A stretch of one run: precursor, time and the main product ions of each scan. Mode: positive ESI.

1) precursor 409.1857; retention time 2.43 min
407.189(100)
349.185(12)
409.187(10)
350.185(2)

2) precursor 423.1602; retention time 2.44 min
423.161(100)
421.167(89)
363.160(17)
149.137(5)
277.098(5)
331.217(5)
177.070(5)
251.087(5)
205.137(4)
146.106(4)

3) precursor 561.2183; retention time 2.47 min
481.264(100)
482.272(22)
483.257(14)
559.241(13)
542.054(10)
341.155(10)
229.073(10)
513.229(10)
298.943(9)
439.506(9)

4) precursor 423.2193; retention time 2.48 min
423.217(100)
421.166(30)
305.164(9)
313.732(7)
364.192(7)
179.095(6)
391.183(6)
84.085(5)
133.973(5)
412.678(5)

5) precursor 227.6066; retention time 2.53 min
205.093(100)
161.066(47)
207.053(46)
183.079(38)
163.029(25)
145.017(22)
189.044(17)
139.050(14)
126.043(7)
208.059(6)

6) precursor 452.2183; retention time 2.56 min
452.219(100)
393.210(67)
394.211(10)

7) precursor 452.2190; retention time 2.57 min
452.219(100)
393.209(54)
394.217(8)

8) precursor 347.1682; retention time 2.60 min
347.169(100)
227.243(16)
345.243(13)
174.138(11)
287.144(11)
100.078(10)
117.051(10)
238.041(10)
287.110(9)
200.188(9)

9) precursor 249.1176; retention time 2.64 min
249.118(100)
227.106(18)
183.077(9)
207.055(7)
161.066(6)
205.090(5)
163.028(4)
233.070(3)
189.044(3)
174.072(3)

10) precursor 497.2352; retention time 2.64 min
495.242(100)
497.238(44)
437.236(6)
438.241(2)

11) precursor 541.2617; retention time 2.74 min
539.268(100)
541.264(33)
481.261(9)
482.265(3)

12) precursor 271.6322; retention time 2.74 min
249.117(100)
251.081(68)
227.105(49)
161.065(43)
207.053(35)
233.071(34)
145.017(31)
163.027(30)
196.088(30)
205.093(23)

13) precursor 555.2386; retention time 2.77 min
553.244(100)
555.239(47)
495.245(17)
553.183(16)
553.132(5)
523.273(4)
170.112(4)
277.089(4)
492.230(4)
278.113(4)

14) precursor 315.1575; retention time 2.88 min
315.158(100)
293.143(12)
251.080(7)
233.071(7)
207.053(6)
277.097(6)
262.125(6)
271.131(6)
240.110(4)
205.088(4)

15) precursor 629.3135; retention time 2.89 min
629.315(100)
627.321(31)
583.287(2)
133.088(1)
182.236(1)
120.081(1)
627.221(1)
465.036(1)
315.182(1)
471.178(1)

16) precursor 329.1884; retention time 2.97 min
89.059(100)
133.086(83)
144.078(55)
166.091(47)
177.114(31)
188.102(23)
178.115(8)
210.118(8)
221.140(8)
87.045(7)

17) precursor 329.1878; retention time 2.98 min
89.059(100)
133.085(72)
166.093(49)
144.078(44)
177.113(19)
188.103(13)
90.065(10)
221.138(7)
210.114(7)
122.063(6)

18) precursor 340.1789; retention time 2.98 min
340.179(100)
338.172(3)
316.159(2)
193.062(1)
109.061(1)
89.058(1)
130.067(1)
133.085(1)
278.107(1)
135.057(1)

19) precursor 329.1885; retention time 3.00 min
89.059(100)
133.084(80)
144.078(70)
166.090(60)
177.109(38)
175.101(18)
210.120(18)
188.105(16)
122.057(14)
90.062(13)

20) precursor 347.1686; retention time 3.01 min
347.172(100)
177.110(18)
345.156(15)
89.059(12)
318.205(12)
133.084(11)
144.068(10)
235.088(10)
265.162(8)
166.086(8)

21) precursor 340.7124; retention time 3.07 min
89.059(100)
133.088(91)
124.080(47)
102.067(32)
177.111(25)
155.102(23)
80.053(20)
221.141(11)
146.095(9)
87.044(7)

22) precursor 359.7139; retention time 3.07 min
89.061(100)
144.078(46)
133.086(43)
103.039(32)
166.090(25)
351.198(23)
177.114(19)
217.109(19)
221.140(19)
175.100(17)

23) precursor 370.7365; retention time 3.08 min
89.060(100)
133.087(74)
177.113(37)
221.139(30)
155.099(19)
369.187(18)
144.076(17)
362.222(15)
199.123(14)
87.043(12)

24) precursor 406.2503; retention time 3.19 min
89.060(100)
133.086(89)
177.112(63)
155.099(27)
80.055(18)
124.080(16)
199.127(16)
102.068(13)
221.140(12)
168.108(11)

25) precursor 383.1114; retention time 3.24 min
383.108(100)
307.777(10)
201.115(9)
145.065(8)
360.023(7)
133.084(7)
260.148(6)
248.175(6)
315.140(6)
259.135(6)

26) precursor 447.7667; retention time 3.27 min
89.059(100)
133.085(82)
166.091(72)
439.254(56)
188.107(48)
210.119(38)
144.077(35)
232.132(32)
177.112(26)
103.041(23)

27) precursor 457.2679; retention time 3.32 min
89.061(100)
177.113(74)
133.087(68)
103.040(31)
124.081(19)
155.101(18)
80.056(15)
199.126(15)
146.096(15)
166.090(13)

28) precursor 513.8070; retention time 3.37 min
89.059(100)
133.087(66)
144.077(55)
505.293(51)
177.112(49)
513.806(39)
166.090(34)
221.138(33)
505.791(27)
254.142(26)

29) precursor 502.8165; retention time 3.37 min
89.060(100)
133.087(94)
177.112(46)
501.263(37)
188.105(25)
144.078(24)
210.118(20)
221.141(17)
166.092(17)
232.131(15)

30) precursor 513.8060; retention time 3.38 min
89.059(100)
133.085(95)
505.293(61)
210.116(56)
177.114(42)
188.105(38)
144.077(35)
166.091(35)
505.794(35)
232.130(29)

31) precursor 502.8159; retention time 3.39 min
133.086(100)
89.059(91)
177.113(88)
221.139(31)
144.077(27)
166.091(23)
210.118(21)
199.124(19)
155.099(16)
188.102(15)

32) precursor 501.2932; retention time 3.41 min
89.061(100)
133.086(100)
177.115(60)
103.040(58)
221.138(30)
191.088(27)
199.122(25)
144.079(21)
155.099(19)
243.142(19)

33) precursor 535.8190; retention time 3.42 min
133.086(100)
89.061(81)
527.306(62)
144.078(39)
527.809(39)
177.114(38)
166.090(37)
210.120(33)
524.828(27)
221.139(24)

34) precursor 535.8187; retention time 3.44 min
89.060(100)
133.087(83)
177.112(72)
527.310(44)
527.809(37)
232.128(29)
210.118(27)
221.140(26)
276.155(26)
144.076(24)

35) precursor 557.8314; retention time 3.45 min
133.087(100)
89.060(98)
557.832(60)
549.321(56)
177.112(39)
188.105(37)
549.820(28)
166.090(27)
546.844(19)
232.131(19)

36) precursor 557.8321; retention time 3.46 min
133.085(100)
177.113(83)
89.059(79)
549.318(57)
549.825(47)
254.143(30)
210.119(27)
166.090(26)
276.155(25)
555.359(24)

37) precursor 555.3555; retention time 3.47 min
133.085(100)
177.113(69)
546.844(53)
89.061(48)
549.318(43)
232.129(38)
210.117(37)
549.824(30)
221.136(28)
188.104(27)

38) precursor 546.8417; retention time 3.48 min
133.085(100)
89.060(84)
177.113(78)
221.138(40)
103.038(30)
545.289(20)
283.177(19)
199.126(18)
87.045(18)
166.089(15)

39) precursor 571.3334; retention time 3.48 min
89.060(100)
133.085(91)
177.113(68)
188.104(36)
166.091(27)
221.139(26)
210.116(23)
571.330(22)
144.078(19)
232.129(16)

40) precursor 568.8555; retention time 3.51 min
89.059(100)
133.087(98)
177.112(62)
567.299(31)
102.068(24)
188.104(22)
199.126(21)
221.138(20)
210.116(20)
265.165(19)

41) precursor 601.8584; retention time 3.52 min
601.858(100)
89.059(52)
133.085(51)
593.347(44)
593.851(34)
188.106(28)
177.112(28)
590.872(16)
144.076(15)
221.139(11)

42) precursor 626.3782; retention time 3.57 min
623.032(100)
133.085(76)
177.112(62)
89.060(38)
623.868(32)
221.138(27)
624.034(25)
624.369(22)
243.155(20)
155.100(16)

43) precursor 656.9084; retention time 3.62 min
89.060(100)
133.086(88)
177.112(80)
655.357(52)
221.141(29)
87.043(28)
166.093(23)
243.154(21)
656.905(20)
655.302(18)

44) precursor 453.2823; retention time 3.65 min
89.060(100)
133.085(64)
177.111(58)
215.127(38)
146.094(36)
166.092(27)
102.067(27)
155.100(21)
144.075(19)
124.080(17)

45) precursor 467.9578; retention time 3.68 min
89.061(100)
133.087(95)
177.113(84)
215.129(83)
124.082(35)
221.137(24)
168.108(23)
155.100(23)
265.164(22)
232.129(20)

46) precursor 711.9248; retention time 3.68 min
711.921(100)
133.085(98)
709.453(60)
89.060(52)
177.109(46)
703.920(34)
221.144(32)
709.945(28)
703.414(21)
237.078(19)

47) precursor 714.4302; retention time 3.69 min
133.087(100)
177.111(63)
711.923(57)
89.058(57)
712.431(55)
221.139(40)
243.151(31)
712.929(31)
199.127(26)
309.190(18)

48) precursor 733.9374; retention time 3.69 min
733.940(100)
133.087(77)
731.468(69)
731.962(47)
221.139(30)
89.060(27)
722.940(23)
144.079(22)
124.081(18)
177.118(18)

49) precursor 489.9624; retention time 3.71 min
133.087(100)
89.060(60)
177.113(37)
80.054(30)
124.082(22)
102.068(17)
168.108(14)
155.099(12)
221.140(11)
90.063(10)

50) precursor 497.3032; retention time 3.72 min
215.128(100)
133.086(84)
177.112(55)
89.060(50)
124.082(29)
221.141(19)
144.077(17)
479.285(16)
87.045(16)
199.126(16)

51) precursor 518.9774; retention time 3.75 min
133.087(100)
89.060(91)
177.113(52)
199.126(21)
166.091(19)
144.078(18)
87.045(17)
221.137(16)
124.078(14)
210.119(14)

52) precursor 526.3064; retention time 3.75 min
133.085(100)
89.060(61)
177.112(44)
221.134(28)
188.104(21)
144.077(20)
265.166(20)
166.090(18)
80.054(16)
107.069(14)

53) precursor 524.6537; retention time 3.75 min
89.060(100)
133.086(77)
177.111(65)
188.102(33)
144.080(31)
80.055(23)
124.081(22)
210.120(21)
166.093(20)
146.093(20)

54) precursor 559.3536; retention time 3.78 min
215.128(100)
557.307(29)
541.324(20)
523.314(18)
216.132(15)
133.087(13)
557.643(10)
259.149(9)
89.060(8)
559.359(7)

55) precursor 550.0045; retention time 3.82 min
133.085(100)
89.059(74)
177.113(64)
221.138(32)
199.127(30)
155.100(22)
102.069(18)
80.053(15)
87.042(15)
146.094(14)

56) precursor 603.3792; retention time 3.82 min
215.129(100)
303.180(18)
603.372(17)
567.337(17)
259.156(15)
585.353(15)
89.060(12)
216.133(9)
347.203(8)
241.143(6)

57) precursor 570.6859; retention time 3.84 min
89.059(100)
133.084(69)
177.112(68)
199.126(32)
188.104(29)
144.078(28)
221.139(24)
124.082(24)
166.087(19)
254.142(19)

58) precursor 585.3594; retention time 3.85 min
133.087(100)
89.059(66)
177.112(58)
215.126(29)
80.055(20)
567.333(20)
221.141(20)
199.123(19)
144.079(17)
232.136(17)

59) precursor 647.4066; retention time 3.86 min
215.127(100)
259.154(21)
89.060(21)
647.410(16)
133.086(13)
303.180(10)
216.132(10)
347.203(8)
629.373(7)
611.362(7)

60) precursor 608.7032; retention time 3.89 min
89.061(100)
177.112(96)
133.087(80)
221.139(51)
180.102(44)
155.099(43)
199.127(33)
303.169(29)
265.163(28)
124.077(24)

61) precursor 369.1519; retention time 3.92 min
369.155(100)
309.134(26)
225.160(20)
95.087(17)
367.131(17)
249.104(15)
307.189(15)
353.269(14)
249.869(14)
266.929(14)

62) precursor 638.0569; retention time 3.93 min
133.085(100)
177.113(77)
221.137(38)
89.059(30)
155.097(20)
102.067(19)
317.156(19)
265.165(13)
287.168(13)
166.090(12)

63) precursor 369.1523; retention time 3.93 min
369.157(100)
133.085(12)
136.076(12)
250.012(12)
274.131(11)
219.129(11)
311.171(11)
177.056(11)
124.122(9)
266.980(9)

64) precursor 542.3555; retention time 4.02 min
199.133(100)
133.086(90)
89.060(70)
177.113(59)
542.358(54)
124.082(35)
166.090(32)
507.317(32)
221.137(27)
155.094(25)

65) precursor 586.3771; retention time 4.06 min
199.133(100)
89.061(64)
177.112(54)
586.382(52)
133.086(33)
124.082(28)
146.093(28)
200.135(28)
102.068(18)
210.114(17)

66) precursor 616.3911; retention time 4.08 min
229.145(100)
616.386(88)
89.060(71)
133.083(65)
269.935(47)
230.147(42)
265.160(39)
599.363(33)
232.127(32)
247.935(31)

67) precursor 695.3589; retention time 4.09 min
280.119(100)
281.122(24)
405.202(22)
343.159(20)
252.125(20)
427.188(15)
693.322(13)
177.116(12)
384.176(12)
406.210(12)

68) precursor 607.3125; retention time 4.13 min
166.088(100)
607.308(79)
291.172(76)
148.077(60)
482.228(24)
605.314(22)
357.140(21)
133.087(18)
273.157(16)
299.140(14)

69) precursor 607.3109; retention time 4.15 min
166.087(100)
607.318(63)
291.170(58)
148.075(39)
292.174(23)
605.359(19)
605.316(16)
482.223(13)
303.173(12)
357.142(12)

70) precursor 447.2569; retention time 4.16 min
447.258(100)
237.076(13)
385.092(4)
428.284(4)
149.021(3)
196.137(3)
438.682(3)
251.087(3)
369.241(3)
234.050(2)

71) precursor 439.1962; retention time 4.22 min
439.191(100)
379.169(12)
437.183(10)
401.306(10)
121.099(8)
177.125(7)
251.182(7)
419.308(7)
166.085(6)
365.291(6)

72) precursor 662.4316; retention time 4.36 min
143.107(100)
662.437(75)
89.060(34)
177.113(30)
563.327(27)
144.111(18)
646.392(16)
645.391(13)
548.184(13)
623.302(13)

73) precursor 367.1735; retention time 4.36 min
367.168(100)
107.086(22)
307.150(21)
320.194(12)
365.158(12)
117.086(11)
313.236(10)
247.129(10)
309.170(10)
331.188(9)

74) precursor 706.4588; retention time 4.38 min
706.466(100)
143.107(41)
704.411(22)
689.432(18)
591.329(16)
133.087(16)
607.373(14)
235.792(11)
241.089(11)
629.263(10)

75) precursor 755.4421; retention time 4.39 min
755.439(100)
143.107(13)
124.080(7)
555.699(6)
751.415(6)
133.083(5)
393.231(5)
433.233(5)
371.222(5)
313.853(4)

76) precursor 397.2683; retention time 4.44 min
397.273(100)
395.288(15)
395.169(12)
244.165(10)
358.016(7)
395.223(7)
143.114(6)
331.193(6)
133.107(6)
297.053(6)

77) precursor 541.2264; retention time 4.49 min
541.224(100)
199.131(13)
159.118(12)
178.094(12)
157.105(10)
227.146(10)
228.127(10)
257.132(9)
421.179(9)
151.080(9)

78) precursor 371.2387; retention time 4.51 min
371.244(100)
161.132(10)
329.200(10)
177.126(8)
195.143(7)
237.153(7)
340.243(6)
215.183(6)
276.977(6)
227.159(6)

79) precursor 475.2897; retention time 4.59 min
475.289(100)
473.277(16)
473.246(11)
455.243(8)
126.069(8)
265.113(7)
144.095(6)
399.208(6)
430.199(6)
365.156(6)

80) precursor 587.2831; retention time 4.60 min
587.289(100)
299.139(61)
585.252(18)
240.127(16)
133.083(11)
157.124(11)
527.268(9)
171.139(8)
299.104(8)
151.914(7)

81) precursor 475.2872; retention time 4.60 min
475.288(100)
473.289(17)
473.273(13)
241.125(13)
173.134(11)
445.723(10)
218.097(10)
472.345(9)
429.275(8)
406.096(8)

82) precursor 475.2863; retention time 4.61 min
475.290(100)
233.158(12)
473.340(9)
190.132(9)
183.117(9)
472.338(8)
167.111(7)
203.157(7)
321.251(7)
123.981(6)

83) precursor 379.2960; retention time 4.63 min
379.299(100)
361.284(61)
321.166(39)
362.299(13)
261.152(13)
123.113(13)
135.080(11)
344.254(11)
93.073(11)
203.104(9)

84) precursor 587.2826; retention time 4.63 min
587.290(100)
299.139(92)
300.139(18)
585.283(15)
243.194(11)
89.061(10)
407.217(9)
239.116(8)
491.671(8)
163.110(8)

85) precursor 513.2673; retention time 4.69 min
513.265(100)
511.222(21)
208.135(11)
461.225(11)
334.161(10)
235.142(9)
157.092(9)
230.150(9)
359.219(9)
447.131(9)

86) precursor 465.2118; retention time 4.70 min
465.209(100)
405.187(16)
119.086(14)
222.155(11)
207.174(11)
159.121(10)
285.140(10)
161.131(9)
345.168(9)
159.103(9)

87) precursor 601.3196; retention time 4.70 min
601.321(100)
289.152(37)
599.273(23)
133.083(13)
271.145(12)
355.250(8)
129.067(8)
290.164(8)
479.226(8)
240.119(8)

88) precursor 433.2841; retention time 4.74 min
137.047(100)
433.281(55)
139.048(8)
167.146(7)
140.055(7)
81.071(7)
85.064(6)
145.088(6)
416.269(6)
195.114(6)

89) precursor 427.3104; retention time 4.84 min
171.138(100)
409.281(14)
172.141(13)
410.282(4)
133.085(3)

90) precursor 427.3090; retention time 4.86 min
171.138(100)
409.280(13)
172.140(12)
427.313(4)
133.085(3)
410.284(3)
425.213(2)

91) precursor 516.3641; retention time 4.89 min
171.138(100)
514.359(19)
497.333(16)
172.142(12)
133.086(4)
498.335(4)
89.060(3)
177.113(2)

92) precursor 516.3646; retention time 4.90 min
171.138(100)
514.360(20)
497.333(19)
172.141(10)
498.336(5)
89.060(5)
133.086(4)

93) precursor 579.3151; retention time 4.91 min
579.313(100)
577.320(54)
171.138(8)
401.287(7)
483.296(4)
155.099(3)
343.134(2)
133.089(2)
161.069(2)
577.233(2)

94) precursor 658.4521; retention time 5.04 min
309.258(100)
391.287(83)
373.276(75)
355.265(58)
655.292(37)
392.291(24)
337.254(21)
145.102(16)
149.134(16)
374.277(15)

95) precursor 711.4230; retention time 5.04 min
413.265(100)
414.275(24)
411.248(14)
709.409(11)
711.417(8)
412.255(5)
355.260(4)
215.128(4)
301.155(4)
185.128(3)

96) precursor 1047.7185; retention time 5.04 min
657.447(100)
391.286(94)
373.274(89)
658.456(55)
309.254(53)
355.260(50)
343.132(46)
392.291(44)
374.275(39)
356.267(31)

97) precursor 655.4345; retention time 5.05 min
371.258(100)
325.253(49)
389.268(46)
372.262(21)
655.435(17)
326.256(14)
390.273(14)
353.247(13)
98.983(12)
147.119(9)

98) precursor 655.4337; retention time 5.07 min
371.258(100)
325.252(52)
389.269(50)
372.261(23)
353.247(17)
655.436(14)
326.258(13)
98.984(12)
335.237(12)
390.270(10)

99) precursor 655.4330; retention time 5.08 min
371.257(100)
325.253(60)
389.269(48)
372.261(31)
353.249(24)
326.256(16)
655.431(15)
390.272(14)
98.985(12)
147.118(12)

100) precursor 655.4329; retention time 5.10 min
371.258(100)
389.269(59)
325.252(47)
372.264(25)
353.248(19)
98.985(17)
655.433(16)
390.274(13)
147.116(13)
326.255(12)

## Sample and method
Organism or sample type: Homo sapiens
Acquired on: maXis impact HD
Material: stool (fecal swab)
Method: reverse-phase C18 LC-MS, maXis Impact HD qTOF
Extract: 90% ethanol-water
Dataset: American Gut Phase 1 - Metabolomics
Accession: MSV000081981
